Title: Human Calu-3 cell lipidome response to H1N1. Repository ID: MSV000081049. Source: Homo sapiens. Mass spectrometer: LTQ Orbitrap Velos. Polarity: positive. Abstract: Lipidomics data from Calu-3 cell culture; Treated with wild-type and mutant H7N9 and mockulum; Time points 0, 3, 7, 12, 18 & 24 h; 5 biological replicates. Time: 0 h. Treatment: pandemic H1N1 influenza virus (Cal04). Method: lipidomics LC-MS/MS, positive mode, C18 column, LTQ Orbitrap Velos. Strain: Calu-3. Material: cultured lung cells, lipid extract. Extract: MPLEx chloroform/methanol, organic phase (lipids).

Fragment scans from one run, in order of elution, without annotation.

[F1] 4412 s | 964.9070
Peak m/z	intensity
550.5458	0.07
551.5289	0.06
577.5610	0.36
578.5782	1.00
579.5585	0.80
580.6636	0.05
606.7002	0.11
607.6859	0.10
662.6446	0.15
663.7802	0.43
664.6801	0.82
665.6708	0.98
689.6763	0.17
690.6901	0.73
691.6755	0.97
692.6814	0.05
719.8224	0.06
947.9672	0.23

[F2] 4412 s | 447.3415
Peak m/z	intensity
99.0317	0.12
141.0520	0.59
149.0597	0.05
289.0934	1.00
307.2057	0.34
429.3961	0.09
430.3354	0.05

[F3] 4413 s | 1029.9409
Peak m/z	intensity
631.8011	0.20
645.8093	0.19
660.7476	0.35
689.6700	0.19
716.8473	0.24
729.8638	0.44
752.0048	0.23
778.6848	0.22
790.9811	0.24
793.1932	0.35
917.0015	0.20
981.6968	0.21
995.1404	0.23
997.5507	0.19
999.9214	1.00
1011.2390	0.72
1012.1696	0.69
1013.0302	0.32

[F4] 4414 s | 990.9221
Peak m/z	intensity
95.0843	0.24
97.1000	0.19
109.0998	0.24
121.0996	0.14
123.1157	0.12
135.1147	0.13
265.2494	0.18
266.2523	0.12
578.5146	0.19
579.5175	0.13
604.5287	0.34
605.5327	0.37
606.5435	0.14
689.6293	0.29
690.6373	0.80
691.6407	1.00
716.6539	0.16
717.6582	0.25

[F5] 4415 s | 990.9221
Peak m/z	intensity
577.5892	0.14
578.5513	0.24
579.6056	0.23
603.5829	0.16
604.6136	0.45
605.6151	0.38
606.6124	0.15
607.6351	0.10
662.6977	0.09
663.8165	0.09
688.7095	0.12
689.7386	0.41
690.7408	0.88
691.7371	1.00
716.7188	0.19
717.7787	0.26
972.9578	0.13
973.9906	0.34

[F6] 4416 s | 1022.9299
Peak m/z	intensity
627.5729	0.07
654.9823	0.05
673.6248	0.20
675.8031	0.08
676.7689	0.18
677.7257	0.13
723.7305	0.06
737.7131	0.08
738.6509	0.08
739.8239	0.11
740.8588	0.06
764.7968	0.07
978.1406	0.05
1004.5702	0.13
1005.2971	0.09
1006.0364	1.00

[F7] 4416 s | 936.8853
Peak m/z	intensity
591.4979	0.42
605.7720	0.56
619.6072	0.28
634.0393	0.81
647.7618	0.59
652.8599	0.38
653.6911	0.35
655.8647	1.00
659.6975	0.37
669.6831	0.35
681.5966	0.35
877.7096	0.91
895.9572	0.36
897.6284	0.34
902.4564	0.98
912.2072	0.38
918.1838	0.42
919.2673	0.97

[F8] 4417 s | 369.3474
Peak m/z	intensity
95.0844	0.12
109.0998	0.13
121.0996	0.07
123.1153	0.07
135.1150	0.18
147.1148	0.23
149.1305	0.10
161.1304	0.23
175.1457	0.10
189.1612	0.08
203.1765	0.07
215.1764	0.08
243.2072	0.09
257.2231	0.07
259.2385	0.09
287.2693	0.06
327.0731	0.08
369.3467	1.00

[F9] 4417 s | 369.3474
Peak m/z	intensity
135.0623	0.43
147.0789	0.35
161.1776	0.61
175.1704	0.35
189.1309	0.57
203.1502	0.55
215.1265	0.42
217.2670	0.31
219.1620	0.28
229.1684	0.39
233.1846	0.77
243.1738	1.00
257.1807	0.61
259.2112	0.61
273.2240	0.54
287.2407	0.71
327.1132	0.28
351.2399	0.30

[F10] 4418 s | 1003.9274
Peak m/z	intensity
95.0843	0.72
97.0999	0.35
109.0998	0.41
123.1154	0.29
265.2482	0.22
311.2326	0.38
591.5243	0.41
592.5290	0.55
605.5405	0.27
606.5436	0.38
620.5605	0.29
676.6226	0.26
690.6389	0.39
702.6387	0.36
703.6495	0.40
704.6521	1.00
716.6510	0.36
730.6673	0.54

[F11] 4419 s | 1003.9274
Peak m/z	intensity
591.5160	0.74
592.5755	0.74
605.8254	0.34
606.7660	0.47
620.5967	0.33
633.7759	0.30
675.7268	1.00
676.7460	0.79
690.6968	0.46
701.7838	0.32
702.7728	0.61
703.9503	0.62
704.8038	0.76
716.7050	0.51
729.7780	0.30
730.8309	0.54
986.0753	0.38
986.9832	0.86

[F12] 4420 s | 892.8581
Peak m/z	intensity
283.2384	0.22
340.3383	0.32
415.4740	0.24
483.8246	0.19
563.6381	0.24
565.5855	0.38
619.5846	0.58
635.8842	0.36
655.5524	0.18
663.6410	0.19
779.8676	0.42
819.9226	0.21
823.6564	0.19
833.6531	0.87
857.0359	0.19
863.8770	0.34
874.8406	0.95
875.8289	1.00

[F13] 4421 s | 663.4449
Peak m/z	intensity
551.3932	0.18
607.4192	1.00

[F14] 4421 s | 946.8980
Peak m/z	intensity
479.0357	0.08
505.5245	0.08
524.3573	0.10
577.6984	0.15
592.7185	0.09
620.3721	0.17
655.7815	0.11
678.8778	0.13
701.9185	0.08
732.9561	0.10
806.8762	0.09
828.5566	0.09
868.3663	0.13
886.9730	0.14
887.8135	0.14
904.3472	0.17
914.6682	0.09
929.0575	1.00

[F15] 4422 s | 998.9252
Peak m/z	intensity
615.6699	0.05
631.5822	0.12
647.8920	0.06
648.7050	0.09
649.8137	0.18
671.8055	0.12
699.2085	0.05
699.8273	0.08
724.8654	0.06
743.6597	0.04
938.0640	0.05
963.9849	0.04
980.2938	0.10
981.0187	0.33
982.0039	1.00

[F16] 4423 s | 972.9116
Peak m/z	intensity
589.7345	0.15
603.8470	0.09
605.5406	0.19
631.6729	0.17
633.6589	0.11
645.8906	0.14
673.7034	0.25
687.8231	0.26
699.7621	0.24
701.6715	0.12
887.6084	0.10
912.9951	0.12
915.1764	0.12
916.6620	0.12
929.8866	0.10
940.7280	0.18
954.8368	0.50
956.0503	1.00

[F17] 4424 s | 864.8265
Peak m/z	intensity
184.1566	0.15
410.5012	0.10
464.4662	0.17
565.5469	0.17
578.5010	0.11
591.6787	0.20
679.4570	0.27
766.6544	0.13
780.3580	0.13
786.5844	0.12
800.8165	0.10
805.6219	0.32
806.5558	0.16
825.9727	0.14
829.4497	0.11
836.0863	0.09
846.9282	1.00
847.8795	0.50

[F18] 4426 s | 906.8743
Peak m/z	intensity
184.0873	0.29
430.1933	0.30
579.4092	0.33
606.7029	0.30
607.6582	0.38
608.7388	0.35
623.5999	0.68
625.5149	0.75
634.7819	0.42
706.6129	0.28
753.9231	0.26
775.5236	0.25
827.3588	0.25
847.6719	0.73
849.8420	0.35
882.1176	0.30
889.9142	1.00
890.6908	0.59

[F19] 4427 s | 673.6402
Peak m/z	intensity
95.0845	0.29
97.1001	1.00
107.0843	0.04
109.0999	0.21
111.1156	0.55
121.0997	0.12
123.1154	0.11
125.1309	0.13
135.1151	0.11
137.1307	0.05
149.1305	0.06
247.2386	0.05
265.2492	0.07
323.2903	0.04
673.6415	0.11

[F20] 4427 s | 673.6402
Peak m/z	intensity
151.1374	0.05
163.1246	0.06
177.1883	0.04
179.1141	0.04
233.2495	0.06
247.3046	0.09
261.2643	0.04
265.2749	0.04
275.2330	0.05
289.2860	0.08
307.3749	0.14
323.3180	0.08
345.3819	0.05
363.4440	0.07
373.4026	0.56
391.3943	1.00
405.4563	0.05
655.5677	0.14

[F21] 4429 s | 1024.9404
Peak m/z	intensity
578.2271	0.05
612.8466	0.06
675.8162	0.09
676.9309	0.16
677.6998	0.25
697.9550	0.06
739.8628	0.05
911.9963	0.05
964.4385	0.05
965.2311	0.08
967.3295	0.05
969.0778	0.05
980.4830	0.05
990.0890	0.08
998.6447	0.06
1006.2045	0.29
1007.4497	0.95
1008.1691	1.00

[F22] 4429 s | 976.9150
Peak m/z	intensity
93.0686	0.10
95.0843	1.00
96.0879	0.11
97.0999	0.64
109.0997	0.66
111.1154	0.34
121.0994	0.35
123.1151	0.33
135.1150	0.25
137.1306	0.18
149.1304	0.15
265.2498	0.15
577.5120	0.16
578.5129	0.20
592.5258	0.14
678.6385	0.26
703.6539	0.10
704.6537	0.25

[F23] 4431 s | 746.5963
Peak m/z	intensity
184.0063	1.00
185.0461	0.09
197.0729	0.04
205.2450	0.04
322.2170	0.05
463.4876	0.05
522.0162	0.07
543.1219	0.05
548.4135	0.06
608.9915	0.05
648.5093	0.04
671.7935	0.10
688.6696	0.07
709.7717	0.05
718.8352	0.05
719.7289	0.04
728.8741	0.20
729.6326	0.12

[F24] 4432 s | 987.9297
Peak m/z	intensity
508.8454	0.13
575.6745	0.22
576.6029	0.14
577.6549	0.19
578.4635	0.19
603.6685	0.69
604.6200	0.36
606.7421	0.16
660.8241	0.26
687.0305	0.25
687.7440	0.56
688.8328	0.83
703.7889	0.13
887.8798	0.19
919.1411	0.20
928.9580	0.17
969.9736	0.35
971.0425	1.00

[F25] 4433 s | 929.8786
Peak m/z	intensity
95.0844	0.48
97.1001	1.00
109.0999	0.35
111.1155	0.61
121.0996	0.19
123.1154	0.17
125.1309	0.17
135.1151	0.27
137.1307	0.12
139.1099	0.15
149.1305	0.25
153.1254	0.10
163.1465	0.13
247.2389	0.22
257.2442	0.78
265.2495	0.23
577.5107	0.15
647.6213	0.11

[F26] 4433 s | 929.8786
Peak m/z	intensity
563.6281	0.09
577.6467	0.13
619.7476	0.05
647.7392	0.59
673.6864	1.00

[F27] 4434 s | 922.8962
Peak m/z	intensity
311.1860	0.12
444.1888	0.21
553.5219	0.13
567.6281	0.38
592.3494	0.26
593.5164	0.11
649.6643	0.43
810.7501	0.18
811.9778	0.31
817.0618	0.11
852.0330	0.19
864.6385	0.10
879.1173	0.13
891.6162	0.12
897.1172	0.10
904.5547	0.45
905.6565	1.00
906.9718	0.23

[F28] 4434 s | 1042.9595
Peak m/z	intensity
95.0843	0.35
97.1000	0.24
109.0998	0.27
111.1156	0.15
121.0995	0.16
123.1153	0.14
135.1150	0.19
149.1302	0.08
265.2484	0.23
293.2801	0.13
349.3405	0.09
377.3721	0.13
603.5255	0.17
631.5562	0.69
659.5864	0.36
687.6178	0.26
715.6495	0.61
743.6801	1.00

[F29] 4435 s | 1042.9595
Peak m/z	intensity
603.6534	0.11
631.7143	0.75
632.6534	0.05
659.7205	0.23
661.5663	0.07
687.9997	0.33
715.8530	0.53
743.8492	1.00
758.8993	0.11
793.4901	0.08
815.4843	0.10
838.6013	0.06
942.7699	0.07
980.4862	0.06
997.5961	0.10
1001.2875	0.09
1025.1827	0.38
1026.1765	0.32

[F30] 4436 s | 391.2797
Peak m/z	intensity
71.0882	0.09
125.0436	0.05
148.9611	1.00
167.0485	0.26
177.0343	0.05
247.0206	0.04
279.2169	0.81
293.2428	0.04
330.9659	0.09
333.2260	0.08
355.6978	0.07
373.2599	0.37
374.1561	0.11
374.9902	0.04
